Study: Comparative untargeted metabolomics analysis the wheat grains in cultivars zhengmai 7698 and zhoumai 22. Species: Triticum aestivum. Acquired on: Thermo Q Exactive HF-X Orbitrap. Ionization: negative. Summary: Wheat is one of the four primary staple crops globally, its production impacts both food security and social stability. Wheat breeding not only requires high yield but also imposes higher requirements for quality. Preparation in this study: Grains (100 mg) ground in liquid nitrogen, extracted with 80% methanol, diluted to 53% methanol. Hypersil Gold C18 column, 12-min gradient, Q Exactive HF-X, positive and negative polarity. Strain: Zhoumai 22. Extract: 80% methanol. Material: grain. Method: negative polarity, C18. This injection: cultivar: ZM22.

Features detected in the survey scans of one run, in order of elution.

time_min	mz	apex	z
5.42	639.251	2.0e6	-
5.42	621.183	1.8e6	-
5.42	210.077	1.6e6	-
5.42	272.981	1.6e6	-
5.42	359.114	1.5e6	-
5.42	201.113	1.5e6	-
5.42	215.083	1.4e6	-
5.42	549.199	1.4e6	-
5.43	212.998	6.4e6	-
5.43	389.125	5.7e6	-
5.43	295.082	3.3e6	-
5.43	615.209	2.4e6	-
5.43	528.199	2.0e6	-
5.43	297.135	1.9e6	-
5.43	221.045	1.6e6	-
5.43	327.124	1.5e6	-
5.43	457.193	1.5e6	-
5.43	259.073	1.4e6	-
5.43	807.307	1.4e6	-
5.43	136.016	1.3e6	-
5.44	595.204	8.4e6	1
5.44	195.030	8.0e6	-
5.44	533.167	5.1e6	-
5.44	949.298	2.7e6	1
5.44	577.193	2.5e6	-
5.44	429.100	2.3e6	-
5.44	421.164	2.2e6	-
5.44	783.273	1.8e6	-
5.44	799.233	1.7e6	-
5.44	411.188	1.7e6	-
5.44	409.172	1.7e6	-
5.44	561.219	1.6e6	-
5.44	597.220	1.6e6	-
5.44	373.094	1.5e6	-
5.44	315.108	1.4e6	-
5.44	789.260	1.4e6	-
5.44	759.178	1.3e6	-
5.45	385.187	4.8e6	-
5.45	501.162	4.8e6	-
5.45	570.174	4.2e6	-
5.45	131.070	3.2e6	-
5.45	363.167	3.2e6	-
5.45	721.237	2.5e6	-
5.45	227.092	2.3e6	-
5.45	369.135	2.2e6	-
5.45	115.039	2.2e6	-
5.45	437.144	2.2e6	-
5.45	467.177	2.1e6	-
5.45	206.082	1.6e6	-
5.46	226.995	9.8e6	-
5.46	434.107	6.5e6	1
5.46	590.210	3.3e6	1
5.46	142.065	2.8e6	-
5.46	554.179	2.6e6	-
5.46	371.135	2.5e6	-
5.46	579.173	2.1e6	-
5.46	1347.419	1.7e6	-
5.46	265.030	1.6e6	-
5.46	509.131	1.5e6	-
5.46	159.066	5.6e6	-
5.46	142.992	5.4e6	-
5.46	579.210	5.1e6	1
5.46	152.996	4.8e6	-
5.46	473.203	4.2e6	-
5.46	299.014	3.7e6	-
5.46	481.138	3.5e6	-
5.46	223.019	3.3e6	-
5.46	611.257	2.7e6	-
5.46	511.240	2.6e6	-
5.46	250.072	2.5e6	-
5.46	445.139	2.5e6	-
5.46	759.252	2.3e6	-
5.46	173.002	2.3e6	-
5.46	1317.409	2.0e6	-
5.46	341.067	2.0e6	-
5.46	267.088	1.8e6	-
5.46	205.123	1.7e6	-
5.46	769.223	1.6e6	-
5.46	529.097	1.6e6	-
5.46	471.187	1.6e6	-
5.46	537.126	1.5e6	-
5.46	791.276	1.4e6	-
5.46	336.109	1.4e6	-
5.47	427.198	8.3e6	1
5.47	281.140	5.2e6	-
5.47	491.193	4.5e6	-
5.47	753.226	2.3e6	-
5.47	215.013	2.0e6	-
5.47	377.099	1.9e6	-
5.47	407.254	1.9e6	-
5.47	733.199	1.8e6	-
5.47	402.132	1.7e6	-
5.47	643.200	1.6e6	-
5.47	667.221	1.4e6	-
5.48	433.209	9.6e6	1
5.48	521.204	4.5e6	-
5.48	334.151	3.3e6	-
5.48	465.198	3.2e6	-
5.48	132.990	3.2e6	-
5.48	609.148	3.0e6	-
